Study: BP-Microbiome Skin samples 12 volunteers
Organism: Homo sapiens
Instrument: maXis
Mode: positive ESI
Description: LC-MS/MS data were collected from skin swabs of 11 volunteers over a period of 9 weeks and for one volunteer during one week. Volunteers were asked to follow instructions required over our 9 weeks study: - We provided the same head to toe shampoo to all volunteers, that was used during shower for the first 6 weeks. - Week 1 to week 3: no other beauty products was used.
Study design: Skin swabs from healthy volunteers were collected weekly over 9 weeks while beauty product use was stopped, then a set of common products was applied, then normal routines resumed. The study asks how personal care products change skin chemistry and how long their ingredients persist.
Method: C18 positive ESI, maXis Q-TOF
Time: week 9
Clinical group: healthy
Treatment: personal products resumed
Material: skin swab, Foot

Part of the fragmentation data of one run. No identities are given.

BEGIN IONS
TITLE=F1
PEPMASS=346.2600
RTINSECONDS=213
109.068 57
125.092 40
127.106 40
165.136 51
175.107 40
211.130 100
227.151 43
293.168 44
295.094 47
327.184 51
END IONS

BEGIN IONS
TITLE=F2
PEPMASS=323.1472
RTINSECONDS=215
112.034 8
114.090 9
139.048 9
149.089 10
163.084 9
177.123 9
191.079 10
269.774 9
305.230 9
323.148 100
END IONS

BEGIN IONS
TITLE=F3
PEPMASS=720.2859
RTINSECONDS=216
181.051 100
182.053 22
199.057 14
331.159 35
343.101 26
365.194 12
563.723 11
564.209 11
569.852 11
720.277 13
END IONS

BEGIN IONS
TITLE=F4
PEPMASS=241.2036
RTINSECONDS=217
99.079 30
111.043 21
123.126 32
135.085 34
147.084 35
177.970 32
183.099 26
195.120 27
223.059 22
241.203 100
END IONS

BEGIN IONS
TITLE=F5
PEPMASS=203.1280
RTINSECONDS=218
93.076 24
111.118 30
121.105 26
139.112 32
140.129 21
169.091 24
178.972 21
185.115 48
191.106 23
203.130 100
END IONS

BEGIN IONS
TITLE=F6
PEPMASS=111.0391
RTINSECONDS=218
79.018 79
88.023 100
91.029 64
97.027 86
99.015 84
109.018 100
END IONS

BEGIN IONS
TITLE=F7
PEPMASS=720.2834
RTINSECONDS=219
163.076 29
175.099 37
181.051 100
182.056 44
215.071 48
219.101 32
233.082 29
343.100 46
537.625 32
681.324 30
END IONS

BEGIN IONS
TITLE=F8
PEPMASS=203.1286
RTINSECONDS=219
122.106 27
139.110 42
160.024 35
160.966 21
162.004 30
169.081 28
185.116 53
187.094 49
187.134 100
191.106 28
END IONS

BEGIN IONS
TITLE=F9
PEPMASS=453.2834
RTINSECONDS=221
85.105 35
162.024 37
209.113 38
221.124 40
280.100 39
305.122 42
365.182 38
381.230 35
417.218 38
451.269 100
END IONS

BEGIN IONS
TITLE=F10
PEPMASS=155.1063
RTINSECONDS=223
84.938 27
95.087 90
109.103 25
110.069 26
131.975 26
137.058 33
137.101 45
145.054 18
155.104 100
END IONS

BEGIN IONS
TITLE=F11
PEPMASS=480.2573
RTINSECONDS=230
107.049 38
124.080 36
133.084 88
179.081 41
189.125 55
213.116 44
283.170 100
284.172 45
309.128 42
477.275 42
END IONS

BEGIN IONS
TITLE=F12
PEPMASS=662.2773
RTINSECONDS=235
103.054 50
165.052 50
177.054 47
181.049 64
195.067 54
209.081 100
299.155 48
302.185 47
417.160 96
559.333 46
END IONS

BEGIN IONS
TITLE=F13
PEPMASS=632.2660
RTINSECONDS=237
101.953 32
118.091 36
155.115 32
167.070 46
191.069 39
191.109 37
209.081 67
297.119 45
417.152 100
547.236 42
END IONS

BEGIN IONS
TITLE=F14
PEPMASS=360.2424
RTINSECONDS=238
127.117 61
163.077 100
167.070 47
183.136 48
247.737 58
291.187 48
307.203 57
311.713 57
325.205 76
358.218 50
END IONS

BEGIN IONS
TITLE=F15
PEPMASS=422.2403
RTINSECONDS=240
151.076 45
213.112 100
225.111 72
254.078 43
261.165 53
266.898 44
282.140 47
385.221 43
387.200 96
388.205 51
END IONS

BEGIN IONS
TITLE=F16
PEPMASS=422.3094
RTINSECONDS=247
86.102 60
113.099 62
159.121 58
163.117 56
229.141 83
230.151 76
247.159 67
269.176 100
369.258 98
420.244 77
END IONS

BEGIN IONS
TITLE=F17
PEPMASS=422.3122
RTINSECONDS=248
107.090 89
133.103 100
171.139 75
173.121 85
238.120 75
264.158 78
269.177 74
324.141 76
385.215 74
385.271 99
END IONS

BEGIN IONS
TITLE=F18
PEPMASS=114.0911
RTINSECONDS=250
110.773 1
114.092 100
END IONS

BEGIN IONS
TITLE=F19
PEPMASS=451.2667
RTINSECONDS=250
104.951 36
123.042 38
139.047 48
228.129 42
255.103 37
261.175 39
415.260 39
435.257 38
437.519 40
451.269 100
END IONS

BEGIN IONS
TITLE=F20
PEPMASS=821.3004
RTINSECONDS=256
167.073 100
181.051 74
201.014 66
251.064 53
307.115 68
345.954 60
628.274 53
641.261 67
783.879 62
792.189 65
END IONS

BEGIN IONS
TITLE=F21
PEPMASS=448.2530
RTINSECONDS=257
97.069 35
125.094 58
190.121 46
227.131 100
228.134 43
243.121 33
245.147 41
280.130 32
335.180 35
393.255 47
END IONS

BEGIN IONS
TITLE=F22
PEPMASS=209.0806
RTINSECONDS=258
122.038 43
139.074 34
147.127 43
149.060 71
151.117 28
175.099 37
191.128 29
192.091 37
193.101 26
209.078 100
END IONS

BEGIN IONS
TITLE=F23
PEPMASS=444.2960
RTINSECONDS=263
115.080 50
188.160 51
220.123 64
228.069 54
231.204 61
233.152 100
270.084 52
285.096 52
391.283 59
391.326 65
END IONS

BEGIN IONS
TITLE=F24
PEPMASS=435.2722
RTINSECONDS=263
161.061 43
167.072 49
171.102 42
173.101 48
226.084 49
227.125 49
245.137 100
246.137 40
299.196 40
433.220 52
END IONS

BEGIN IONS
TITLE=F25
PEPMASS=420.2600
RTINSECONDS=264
149.026 84
155.108 79
157.110 84
175.073 87
245.137 86
329.235 100
333.022 93
367.214 88
376.757 88
402.199 91
END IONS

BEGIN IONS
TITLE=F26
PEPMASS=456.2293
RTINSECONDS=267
99.081 38
163.073 33
183.106 36
191.109 32
205.119 35
213.009 37
239.124 100
322.125 38
381.242 34
456.231 51
END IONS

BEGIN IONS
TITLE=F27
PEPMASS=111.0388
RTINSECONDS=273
74.973 49
88.024 94
90.017 100
91.026 52
96.010 77
99.017 72
100.028 85
102.033 57
106.029 88
107.022 63
END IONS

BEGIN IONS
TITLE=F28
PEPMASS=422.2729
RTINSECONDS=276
125.098 30
128.076 32
171.102 40
189.113 31
211.101 30
227.128 59
259.153 31
295.227 30
369.227 34
387.238 100
END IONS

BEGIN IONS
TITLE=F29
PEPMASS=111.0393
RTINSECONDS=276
74.976 56
87.006 100
88.020 63
97.010 87
97.025 77
99.013 50
100.031 40
108.856 7
111.043 74
END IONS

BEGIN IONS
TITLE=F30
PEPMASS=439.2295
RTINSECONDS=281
193.123 39
253.122 44
292.154 48
328.150 56
384.233 41
400.089 40
404.295 40
437.221 43
437.263 72
439.228 100
END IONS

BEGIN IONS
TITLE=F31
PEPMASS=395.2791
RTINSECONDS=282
119.083 48
122.106 58
125.099 100
237.124 54
295.227 65
301.898 46
312.317 45
328.215 44
348.206 46
348.830 49
END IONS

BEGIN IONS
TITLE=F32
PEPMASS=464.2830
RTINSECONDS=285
133.064 41
183.066 43
183.133 40
198.071 43
203.131 71
207.137 40
227.124 51
411.239 100
421.187 46
440.384 51
END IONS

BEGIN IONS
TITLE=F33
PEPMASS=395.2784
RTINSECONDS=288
123.119 70
125.099 82
139.048 73
153.070 100
166.036 77
173.137 77
209.162 73
293.212 70
374.999 94
377.324 67
END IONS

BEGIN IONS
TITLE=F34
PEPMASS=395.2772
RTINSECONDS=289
99.081 100
137.061 87
140.062 74
151.111 74
215.179 89
235.102 73
273.144 76
307.258 79
359.250 82
377.258 76
END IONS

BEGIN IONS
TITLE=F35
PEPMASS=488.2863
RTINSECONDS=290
121.104 50
157.085 53
224.129 50
227.129 55
245.141 68
312.936 47
345.666 47
453.243 100
463.725 50
471.731 50
END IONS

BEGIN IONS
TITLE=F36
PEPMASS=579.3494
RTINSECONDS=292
99.046 51
107.092 50
124.087 53
161.099 47
199.119 57
221.083 56
245.156 47
423.270 47
577.334 85
579.342 100
END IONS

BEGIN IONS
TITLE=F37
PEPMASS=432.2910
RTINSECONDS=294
127.110 30
139.049 100
163.073 28
168.066 31
227.135 29
243.167 28
268.235 28
268.899 29
300.152 31
413.247 28
END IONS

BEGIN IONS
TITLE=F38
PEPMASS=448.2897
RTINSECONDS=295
114.090 63
119.085 48
124.089 48
133.062 47
167.106 68
227.129 100
243.118 47
387.196 52
413.257 49
429.191 58
END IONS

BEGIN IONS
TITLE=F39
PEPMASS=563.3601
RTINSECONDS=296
173.122 43
227.129 66
245.172 47
362.207 42
393.208 42
401.211 40
476.219 51
527.331 46
561.336 58
563.353 100
END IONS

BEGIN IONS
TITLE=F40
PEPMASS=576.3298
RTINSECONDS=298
121.102 80
251.128 76
327.214 76
338.116 81
389.189 75
394.241 79
539.382 79
551.060 100
559.349 81
574.294 80
END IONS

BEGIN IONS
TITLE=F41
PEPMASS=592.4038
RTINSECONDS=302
121.109 49
227.129 75
228.132 77
388.201 53
399.243 100
439.267 84
483.316 50
539.271 62
539.346 56
575.303 68
END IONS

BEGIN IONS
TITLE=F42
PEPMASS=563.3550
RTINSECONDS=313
146.093 86
165.062 75
171.105 94
273.147 76
343.228 100
363.221 76
538.155 77
560.273 77
561.328 80
563.356 93
END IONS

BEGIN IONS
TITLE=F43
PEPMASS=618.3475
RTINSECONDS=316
183.103 45
205.062 55
227.131 88
235.099 51
289.071 52
405.232 50
413.227 64
498.276 51
583.314 100
611.191 50
END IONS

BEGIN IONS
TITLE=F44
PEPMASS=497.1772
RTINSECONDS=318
97.071 88
97.100 63
123.080 68
140.073 100
213.116 68
223.139 74
331.225 85
398.250 60
463.378 68
495.294 67
END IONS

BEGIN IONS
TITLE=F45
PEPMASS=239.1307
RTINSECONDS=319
105.031 46
163.080 100
221.151 45
222.083 42
223.115 35
228.952 27
239.131 62
END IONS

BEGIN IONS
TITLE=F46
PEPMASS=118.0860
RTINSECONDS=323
100.019 15
118.088 100
END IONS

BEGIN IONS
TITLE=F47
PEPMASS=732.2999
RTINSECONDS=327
117.046 24
125.096 22
177.054 100
178.058 21
178.918 24
203.103 34
405.238 23
493.323 21
557.261 22
586.341 24
END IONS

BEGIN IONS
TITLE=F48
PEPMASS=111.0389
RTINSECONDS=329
87.005 84
88.020 100
95.963 96
97.029 92
99.011 82
105.872 54
END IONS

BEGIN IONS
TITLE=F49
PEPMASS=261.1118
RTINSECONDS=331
159.082 73
207.143 100
209.156 68
215.176 81
220.959 56
227.163 58
227.202 66
228.204 79
243.199 73
249.897 85
END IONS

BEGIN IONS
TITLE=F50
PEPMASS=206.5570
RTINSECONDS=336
105.032 100
105.065 10
106.033 46
179.007 38
186.045 51
195.052 65
196.096 19
196.764 16
197.014 59
197.082 11
END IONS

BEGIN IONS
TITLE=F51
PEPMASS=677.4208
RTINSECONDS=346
140.077 56
178.082 52
186.925 56
191.147 52
221.124 49
263.239 70
277.101 56
355.280 100
380.032 58
675.385 57
END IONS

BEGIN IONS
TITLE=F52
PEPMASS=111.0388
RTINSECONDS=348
91.027 83
97.029 83
98.009 100
99.011 99
99.025 69
111.041 74
END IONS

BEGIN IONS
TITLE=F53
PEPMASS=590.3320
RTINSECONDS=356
113.137 30
173.108 37
189.130 34
276.238 36
282.150 32
313.272 100
314.314 32
344.219 31
529.342 31
564.752 30
END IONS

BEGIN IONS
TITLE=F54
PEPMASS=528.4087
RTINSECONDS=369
137.093 47
155.108 41
159.120 41
193.117 50
382.271 47
507.517 46
511.384 49
512.387 66
512.500 41
528.403 100
END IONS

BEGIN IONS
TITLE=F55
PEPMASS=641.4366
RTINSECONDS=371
137.130 89
144.112 57
153.070 56
203.202 68
375.253 59
560.357 58
605.412 68
623.441 100
624.432 82
641.443 86
END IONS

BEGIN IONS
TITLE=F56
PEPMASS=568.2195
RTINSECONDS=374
107.086 26
149.060 100
169.086 24
193.086 55
261.190 23
268.157 26
341.101 40
385.137 22
418.255 23
551.210 22
END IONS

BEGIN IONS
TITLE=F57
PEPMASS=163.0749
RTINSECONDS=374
105.033 100
106.041 23
109.860 37
143.994 31
163.078 71
END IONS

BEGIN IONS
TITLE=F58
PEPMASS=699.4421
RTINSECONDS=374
153.089 35
163.074 100
211.142 34
220.935 36
271.215 33
387.243 39
679.466 55
685.362 34
697.467 66
699.443 68
END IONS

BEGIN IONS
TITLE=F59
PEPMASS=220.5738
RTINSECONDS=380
105.031 100
141.071 50
163.076 45
164.080 58
181.009 37
189.051 79
196.971 40
209.069 59
215.021 42
218.071 96
END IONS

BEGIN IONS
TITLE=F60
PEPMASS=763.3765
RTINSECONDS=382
245.268 7
287.279 6
301.231 7
321.139 19
365.132 38
366.141 9
367.138 9
400.256 13
421.233 100
422.236 23
END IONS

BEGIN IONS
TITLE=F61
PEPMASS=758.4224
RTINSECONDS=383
200.066 58
299.170 63
361.121 55
365.131 54
367.153 54
399.249 100
400.253 62
421.227 80
537.389 54
588.408 63
END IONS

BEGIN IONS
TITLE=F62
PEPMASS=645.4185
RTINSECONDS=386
121.028 41
123.083 41
165.093 38
215.158 40
273.157 43
317.176 66
327.207 39
339.152 39
365.137 100
453.336 43
END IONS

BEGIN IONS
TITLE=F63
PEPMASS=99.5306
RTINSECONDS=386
79.116 5
88.024 100
90.507 67
90.527 54
END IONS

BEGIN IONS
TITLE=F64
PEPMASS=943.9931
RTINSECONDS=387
144.117 79
205.091 80
293.219 79
313.185 88
360.219 88
390.158 79
509.058 82
531.271 100
647.305 87
703.222 75
END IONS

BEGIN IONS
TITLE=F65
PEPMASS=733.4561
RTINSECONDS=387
121.104 54
166.090 46
214.118 53
227.133 100
229.144 50
308.220 56
329.195 59
339.155 52
678.374 47
731.477 49
END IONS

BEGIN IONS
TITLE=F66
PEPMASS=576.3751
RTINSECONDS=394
109.101 50
125.110 52
161.137 52
191.109 56
227.125 100
271.186 55
371.231 84
415.229 66
541.334 69
558.360 50
END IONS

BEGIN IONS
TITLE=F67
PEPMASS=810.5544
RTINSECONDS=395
140.067 39
189.012 43
211.136 38
254.132 40
292.239 39
341.153 40
608.255 36
734.615 50
779.521 48
810.546 100
END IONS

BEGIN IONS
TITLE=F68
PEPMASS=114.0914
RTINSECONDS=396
113.211 36
114.091 100
END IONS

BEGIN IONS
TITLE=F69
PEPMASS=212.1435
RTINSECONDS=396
89.056 34
105.032 45
170.095 34
171.095 32
212.146 100
END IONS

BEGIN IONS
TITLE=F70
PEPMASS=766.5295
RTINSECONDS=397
133.087 100
163.111 43
175.086 40
224.129 40
244.183 44
247.212 78
301.093 37
365.281 40
764.512 47
766.523 95
END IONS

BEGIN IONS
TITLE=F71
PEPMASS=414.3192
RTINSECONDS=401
121.063 29
125.065 26
133.087 28
140.067 26
177.110 27
263.157 26
271.158 100
333.302 33
397.297 43
398.306 26
END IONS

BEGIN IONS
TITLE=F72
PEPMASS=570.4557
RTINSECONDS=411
133.087 50
175.099 17
177.110 41
419.166 20
472.292 16
479.225 16
487.354 21
553.429 75
554.431 21
570.459 100
END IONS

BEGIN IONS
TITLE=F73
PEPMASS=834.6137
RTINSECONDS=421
133.086 36
141.163 32
184.074 38
200.116 24
295.166 23
539.834 23
648.484 23
817.567 23
831.558 29
834.619 100
END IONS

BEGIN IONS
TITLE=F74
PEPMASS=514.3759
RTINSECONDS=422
89.059 28
99.120 28
133.086 100
134.088 45
243.149 25
371.240 24
414.768 38
505.860 72
506.357 27
514.372 35
END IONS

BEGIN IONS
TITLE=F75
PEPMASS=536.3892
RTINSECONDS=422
102.077 53
124.082 62
133.084 100
151.099 48
158.969 53
249.219 51
485.306 49
527.880 75
533.204 58
533.390 66
END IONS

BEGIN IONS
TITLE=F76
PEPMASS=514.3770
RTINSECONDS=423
97.057 56
133.089 87
167.109 54
177.113 100
214.171 61
239.158 51
267.142 52
414.756 89
505.869 59
506.356 80
END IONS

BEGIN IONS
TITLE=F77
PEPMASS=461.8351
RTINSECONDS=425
127.115 54
133.084 100
161.056 55
184.219 50
199.125 53
269.183 50
271.193 55
333.290 62
347.312 53
362.232 66
END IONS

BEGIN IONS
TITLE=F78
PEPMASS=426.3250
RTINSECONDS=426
85.102 65
133.087 100
144.081 64
164.029 52
177.115 54
318.196 72
327.718 53
328.932 54
347.320 53
418.307 63
END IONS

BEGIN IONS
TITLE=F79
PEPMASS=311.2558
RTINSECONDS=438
135.133 8
141.135 6
153.166 9
203.151 8
252.020 8
277.259 5
280.300 2
293.283 7
294.882 5
311.259 100
END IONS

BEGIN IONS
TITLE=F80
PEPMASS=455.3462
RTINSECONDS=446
89.060 61
133.086 95
134.088 67
197.227 57
221.139 52
340.210 62
348.733 55
351.203 90
446.832 100
449.814 72
END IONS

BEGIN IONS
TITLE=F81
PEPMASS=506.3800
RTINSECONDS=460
85.101 61
89.059 72
102.069 58
133.086 60
177.115 78
221.137 64
252.166 56
384.234 81
497.867 100
498.367 83
END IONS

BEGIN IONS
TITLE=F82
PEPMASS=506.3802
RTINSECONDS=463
89.062 76
110.067 55
133.085 94
161.117 66
191.183 58
300.804 51
384.231 51
392.756 77
394.758 51
497.866 100
END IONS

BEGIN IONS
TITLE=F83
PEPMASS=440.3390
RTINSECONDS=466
89.059 76
133.088 84
133.108 50
221.141 80
265.162 70
318.199 56
318.686 88
329.187 100
416.253 58
431.838 82
END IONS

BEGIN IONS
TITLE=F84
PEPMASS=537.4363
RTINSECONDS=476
111.076 53
133.087 100
139.153 44
140.086 44
240.195 43
245.227 41
256.273 48
327.204 68
414.768 44
535.360 89
END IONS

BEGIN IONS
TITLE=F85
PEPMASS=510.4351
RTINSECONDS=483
89.060 83
95.085 60
137.100 69
177.110 100
224.266 72
239.148 61
283.172 78
313.277 89
344.672 61
493.412 84
END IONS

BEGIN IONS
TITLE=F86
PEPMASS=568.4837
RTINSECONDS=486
357.226 14
369.346 17
369.797 16
535.414 14
550.475 24
551.449 39
552.442 17
565.384 16
566.476 19
568.478 100
END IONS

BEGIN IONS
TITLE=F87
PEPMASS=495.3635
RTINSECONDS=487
93.066 27
109.103 25
203.188 24
267.145 25
325.257 21
413.342 24
422.759 23
477.418 22
493.349 35
495.362 100
END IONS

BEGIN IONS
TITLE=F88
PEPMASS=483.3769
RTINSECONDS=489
167.111 27
175.118 29
233.161 28
264.251 32
448.364 28
471.786 31
480.383 34
481.250 40
481.369 100
483.384 96
END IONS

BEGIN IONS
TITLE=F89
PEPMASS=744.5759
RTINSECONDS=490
117.093 54
173.150 62
227.130 70
253.163 57
297.126 50
347.220 54
380.245 51
675.468 56
706.368 51
744.584 100
END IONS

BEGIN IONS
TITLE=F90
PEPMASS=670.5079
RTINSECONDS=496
84.087 32
95.081 37
147.115 34
269.222 35
281.182 37
337.174 34
445.366 34
475.325 37
667.299 33
670.510 100
END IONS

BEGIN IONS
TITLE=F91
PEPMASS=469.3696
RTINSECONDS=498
85.100 54
97.098 68
111.110 56
151.094 67
177.165 58
202.854 58
203.174 70
226.121 67
353.221 56
469.372 100
END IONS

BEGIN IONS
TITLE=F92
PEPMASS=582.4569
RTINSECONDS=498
89.064 26
133.082 42
153.053 26
177.112 27
252.879 26
283.180 26
565.428 27
566.459 33
579.449 28
582.455 100
END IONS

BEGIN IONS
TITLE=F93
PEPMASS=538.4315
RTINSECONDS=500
89.062 20
283.173 22
299.292 30
311.165 28
387.341 18
406.312 19
439.280 20
495.480 23
535.365 25
538.433 100
END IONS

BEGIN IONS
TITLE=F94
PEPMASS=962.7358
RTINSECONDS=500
115.113 38
173.155 64
240.235 48
249.203 47
334.231 47
416.099 42
430.904 36
617.326 55
960.580 44
962.738 100
END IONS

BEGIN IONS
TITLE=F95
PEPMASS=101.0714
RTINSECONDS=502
86.762 6
101.072 100
END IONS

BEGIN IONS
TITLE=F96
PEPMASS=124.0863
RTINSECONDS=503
75.941 19
124.086 100
END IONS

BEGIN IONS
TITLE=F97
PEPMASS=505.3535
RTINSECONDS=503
184.887 23
222.092 22
298.062 21
299.052 20
301.135 20
369.809 22
388.833 23
453.098 19
502.402 24
505.350 100
END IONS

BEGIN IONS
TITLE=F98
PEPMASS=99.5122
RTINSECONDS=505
97.012 100
99.508 98
END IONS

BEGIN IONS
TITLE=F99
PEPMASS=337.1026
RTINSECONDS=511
107.084 25
107.966 33
151.096 21
227.133 23
229.229 22
256.263 100
257.289 33
318.336 23
319.284 25
337.107 50
END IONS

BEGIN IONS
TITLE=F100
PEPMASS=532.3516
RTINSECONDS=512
197.038 45
245.144 37
273.069 43
277.147 47
292.083 36
323.739 41
403.203 38
408.358 57
496.396 37
515.320 100
END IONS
